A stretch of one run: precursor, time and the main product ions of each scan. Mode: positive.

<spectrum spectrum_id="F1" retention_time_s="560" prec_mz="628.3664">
<peak_mz>99.079 102.066 117.090 124.080 131.070 133.085 144.076 146.093 155.099 166.090 168.107 177.112 188.103 190.120 199.125 210.117 221.138 370.234</peak_mz>
<i>732 4800 2344 5288 782 10000 1595 3174 2427 1824 1571 4954 1069 850 1414 856 1732 822</i>
</spectrum>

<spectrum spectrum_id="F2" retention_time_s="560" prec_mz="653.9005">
<peak_mz>102.066 117.091 124.080 133.085 144.076 146.093 155.099 166.090 168.106 177.112 188.103 199.125 221.138 225.123 243.134 314.207 342.202 455.286</peak_mz>
<i>4438 2573 4739 10000 1941 3628 2349 1957 1411 4883 1315 1647 2047 3008 1952 1725 5342 2773</i>
</spectrum>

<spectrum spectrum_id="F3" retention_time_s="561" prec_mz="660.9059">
<peak_mz>102.066 117.090 124.080 133.085 144.077 146.093 155.099 166.090 168.107 177.112 188.103 199.124 221.138 328.223 342.201 356.217 370.234 469.302</peak_mz>
<i>4480 2448 5957 10000 2134 3933 1986 1638 1398 4890 2080 1335 1937 2283 2195 5771 1753 2729</i>
</spectrum>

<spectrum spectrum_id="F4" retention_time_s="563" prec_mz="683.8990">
<peak_mz>102.066 124.080 129.101 133.085 177.112 201.123 214.144 253.154 271.165 342.238 343.197 370.233 371.236 483.317 484.321 577.337 577.837 683.903</peak_mz>
<i>1548 1415 1720 2913 1526 848 1694 3396 1981 3767 1039 10000 2062 5898 1670 1719 1339 1085</i>
</spectrum>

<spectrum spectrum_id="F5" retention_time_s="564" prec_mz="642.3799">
<peak_mz>102.067 117.090 124.080 133.085 144.076 146.093 155.098 166.090 168.106 177.112 190.120 199.125 221.138 267.171 285.181 356.255 384.248 497.333</peak_mz>
<i>5054 2313 5298 10000 1080 3110 1664 1268 1558 5542 747 1143 2045 1583 953 1255 2925 1416</i>
</spectrum>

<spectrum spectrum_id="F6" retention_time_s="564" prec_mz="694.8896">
<peak_mz>102.067 117.091 124.080 133.085 144.076 146.093 155.099 168.107 177.112 199.125 221.138 253.155 342.238 361.105 370.234 437.194 483.316 694.892</peak_mz>
<i>3701 2920 4619 10000 1560 3147 2046 2124 4670 1249 1761 2269 1511 2063 3892 2383 1851 4509</i>
</spectrum>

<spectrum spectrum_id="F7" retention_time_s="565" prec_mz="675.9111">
<peak_mz>102.066 117.090 124.080 129.101 133.085 146.093 155.099 177.112 219.080 239.139 253.155 265.086 293.080 339.123 342.239 356.218 370.234 483.317</peak_mz>
<i>5381 3757 5840 3225 10000 3560 2318 5488 2998 2313 2581 8838 7490 5518 3816 4216 9971 5083</i>
</spectrum>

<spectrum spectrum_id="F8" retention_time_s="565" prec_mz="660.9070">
<peak_mz>102.066 117.090 124.079 129.101 133.085 146.093 166.090 177.112 200.128 221.138 239.139 328.223 329.183 356.218 370.233 469.302 657.359 657.860</peak_mz>
<i>5264 3257 5264 4570 10000 4246 1904 5723 2278 2642 2219 3948 2025 8896 4106 5986 3438 2966</i>
</spectrum>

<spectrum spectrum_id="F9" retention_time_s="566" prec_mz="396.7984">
<peak_mz>129.066 130.049 147.076 191.083 203.086 219.082 221.094 231.082 265.086 266.093 285.066 293.081 294.081 296.295 322.083 339.121 361.105 393.294</peak_mz>
<i>915 10000 1774 551 1101 1595 712 972 3928 867 729 964 1158 664 567 1263 591 1101</i>
</spectrum>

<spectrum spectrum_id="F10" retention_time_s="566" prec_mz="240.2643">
<peak_mz>105.033 105.070 113.962 115.054 116.028 116.058 126.040 143.047 154.072 159.045 165.070 178.078 189.069 191.086 192.091 202.076 204.093 219.079</peak_mz>
<i>1829 763 970 5137 684 891 859 906 699 1558 1049 1749 1177 10000 1510 1399 763 843</i>
</spectrum>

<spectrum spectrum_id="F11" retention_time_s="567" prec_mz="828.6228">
<peak_mz>129.101 133.085 159.092 172.133 182.117 187.108 200.128 239.140 245.185 257.151 328.222 329.182 356.218 357.221 469.302 470.306 561.352 561.852</peak_mz>
<i>4819 1741 1702 1490 1891 1329 2365 4741 1580 1472 4690 2231 10000 2194 4290 1322 1837 1167</i>
</spectrum>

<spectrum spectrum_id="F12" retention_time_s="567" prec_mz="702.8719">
<peak_mz>288.076 361.104 362.108 363.111 379.116 699.885 700.386 700.887 702.877</peak_mz>
<i>355 10000 2812 475 449 818 645 321 327</i>
</spectrum>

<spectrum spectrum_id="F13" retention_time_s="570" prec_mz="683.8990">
<peak_mz>102.066 124.080 133.085 143.117 146.093 177.112 253.154 267.170 271.165 342.238 356.254 370.233 384.249 483.317 497.332 679.883 680.386 683.897</peak_mz>
<i>2868 3425 7429 3115 2080 3355 8706 2389 5034 3051 2648 10000 7309 5364 4057 2982 2241 6362</i>
</spectrum>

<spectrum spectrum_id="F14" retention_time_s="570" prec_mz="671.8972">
<peak_mz>99.079 102.066 117.090 124.080 133.085 146.093 155.099 157.122 166.090 168.107 177.112 199.125 221.138 339.123 356.218 469.302 572.340 671.900</peak_mz>
<i>2004 4089 2462 4736 10000 3669 1869 1986 1642 1760 5312 1462 2058 1506 2915 1932 1537 4170</i>
</spectrum>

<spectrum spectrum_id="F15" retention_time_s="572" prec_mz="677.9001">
<peak_mz>99.080 102.066 117.090 124.080 133.085 146.093 157.122 177.112 220.088 253.154 271.166 342.239 356.218 370.233 384.250 469.301 483.317 497.333</peak_mz>
<i>2391 4004 2400 6230 10000 2590 1949 5552 2051 5796 3174 3123 3181 9985 4419 2737 4858 2372</i>
</spectrum>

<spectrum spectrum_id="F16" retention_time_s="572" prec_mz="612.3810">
<peak_mz>102.066 124.080 129.102 133.085 146.094 172.133 177.113 189.054 200.128 232.129 239.139 280.110 328.223 356.217 357.222 381.041 469.302 512.825</peak_mz>
<i>2566 3000 3638 5913 2012 2169 2708 2015 3547 2417 2822 1647 3521 10000 1957 2052 4441 1865</i>
</spectrum>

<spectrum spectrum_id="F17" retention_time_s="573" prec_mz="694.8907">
<peak_mz>102.066 117.090 124.080 133.085 146.093 155.098 177.112 221.138 253.154 267.170 271.165 285.181 356.254 370.234 384.249 483.315 497.333 694.891</peak_mz>
<i>3291 3015 4519 10000 2515 2400 3835 2111 3411 4109 1603 2047 1770 3123 5410 1552 2241 9985</i>
</spectrum>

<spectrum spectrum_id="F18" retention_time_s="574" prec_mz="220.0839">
<peak_mz>165.070 189.070 190.077 191.085 192.091 193.096</peak_mz>
<i>1013 1418 1407 10000 3167 469</i>
</spectrum>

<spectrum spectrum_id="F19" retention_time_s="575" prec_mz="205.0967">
<peak_mz>114.046 115.053 126.046 127.054 128.061 142.041 145.064 155.060 165.070 178.078 179.082 189.070 190.077 191.081 201.070 202.078 203.085 205.100</peak_mz>
<i>518 673 526 3489 2203 737 476 4956 1119 1829 536 3311 4673 806 492 8418 10000 5615</i>
</spectrum>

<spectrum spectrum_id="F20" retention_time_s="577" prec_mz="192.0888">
<peak_mz>115.053 152.061 165.070 166.073 189.070 190.077 192.092</peak_mz>
<i>771 740 4506 604 8953 5371 10000</i>
</spectrum>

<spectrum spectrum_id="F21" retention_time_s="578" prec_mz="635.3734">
<peak_mz>102.066 117.090 124.080 133.085 143.118 146.093 177.112 196.133 214.144 232.129 267.170 285.181 356.254 363.169 384.249 385.253 497.333 528.811</peak_mz>
<i>1622 1240 1884 3167 1499 1246 1421 1209 1677 1531 7588 4563 2966 1263 10000 2006 4485 1857</i>
</spectrum>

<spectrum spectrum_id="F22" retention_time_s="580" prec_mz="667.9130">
<peak_mz>102.066 117.090 124.080 129.101 133.085 146.093 155.099 168.106 177.112 221.138 239.138 253.155 271.166 328.224 356.218 370.234 469.302 483.316</peak_mz>
<i>5083 3091 4812 1746 10000 2668 1887 1572 4790 1732 1644 2693 1913 2080 5742 4294 3464 2129</i>
</spectrum>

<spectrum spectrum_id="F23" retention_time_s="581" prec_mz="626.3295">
<peak_mz>99.079 102.066 115.075 117.090 124.080 131.069 133.085 144.076 146.093 155.099 166.089 168.107 177.112 210.117 221.138 598.339 599.339 626.333</peak_mz>
<i>120 1087 137 359 966 134 1627 308 532 311 132 178 583 129 195 260 118 10000</i>
</spectrum>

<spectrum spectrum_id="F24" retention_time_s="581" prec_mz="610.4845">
<peak_mz>102.066 117.091 124.080 129.102 133.085 144.077 146.093 154.085 155.099 168.107 177.112 221.139 225.124 232.130 243.132 243.182 328.222 356.217</peak_mz>
<i>6592 1515 5088 3208 10000 950 2751 1458 1633 1333 3535 931 3838 1714 1227 1250 1625 3643</i>
</spectrum>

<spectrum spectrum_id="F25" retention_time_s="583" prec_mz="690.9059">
<peak_mz>99.079 102.066 117.090 124.080 133.085 144.076 146.094 155.098 166.090 168.107 177.112 199.125 221.138 267.170 384.249 497.333 686.891 687.391</peak_mz>
<i>1332 5034 2520 5884 10000 1744 3652 2255 1378 1937 5293 1489 2322 1923 3108 1764 2446 1525</i>
</spectrum>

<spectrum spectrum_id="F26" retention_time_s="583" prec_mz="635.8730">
<peak_mz>99.079 102.066 115.075 117.090 124.080 133.085 134.088 144.076 146.093 155.099 157.122 166.090 168.106 177.112 188.103 190.120 199.125 221.138</peak_mz>
<i>1281 4939 811 2206 5508 10000 738 1569 3325 1858 925 1110 1719 5234 1141 814 1366 2030</i>
</spectrum>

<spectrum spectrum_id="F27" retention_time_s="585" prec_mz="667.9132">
<peak_mz>99.079 102.066 117.090 124.080 129.101 133.085 144.076 146.093 155.099 157.122 177.112 214.144 221.138 253.155 342.239 356.218 370.234 483.317</peak_mz>
<i>1719 4556 2715 5254 2507 10000 1854 3743 2389 1588 5332 1719 2092 2786 2905 2299 7705 3655</i>
</spectrum>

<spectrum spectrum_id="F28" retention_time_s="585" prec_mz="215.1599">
<peak_mz>98.058 115.052 120.078 128.061 128.951 155.074 165.071 189.070 190.077 191.086 192.093</peak_mz>
<i>550 474 364 344 316 302 1539 1367 997 10000 2874</i>
</spectrum>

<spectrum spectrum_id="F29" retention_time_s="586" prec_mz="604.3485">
<peak_mz>99.079 102.066 115.075 117.090 124.080 133.085 144.076 146.093 155.099 166.090 168.107 177.112 188.103 203.121 213.159 231.115 233.164 261.159</peak_mz>
<i>1447 7480 865 2448 5928 10000 2109 3137 1224 1332 1060 3855 1141 831 900 844 1082 1342</i>
</spectrum>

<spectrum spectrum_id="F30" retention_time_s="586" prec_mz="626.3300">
<peak_mz>99.079 102.066 113.059 115.074 117.090 124.080 131.070 133.085 144.076 146.093 155.098 157.122 166.090 168.107 177.112 188.103 221.138 626.333</peak_mz>
<i>1090 5161 571 1037 1923 5869 682 10000 1895 2737 1272 821 1543 789 3391 1027 939 4131</i>
</spectrum>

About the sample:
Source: Photorhabdus or Xenorhabdus
MS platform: impact
Preparation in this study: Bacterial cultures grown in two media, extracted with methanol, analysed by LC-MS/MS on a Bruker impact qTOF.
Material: bacterial culture extract
Method: Bruker impact qTOF LC-MS/MS
Extract: methanol
Study: PhotoXeno Thai screen
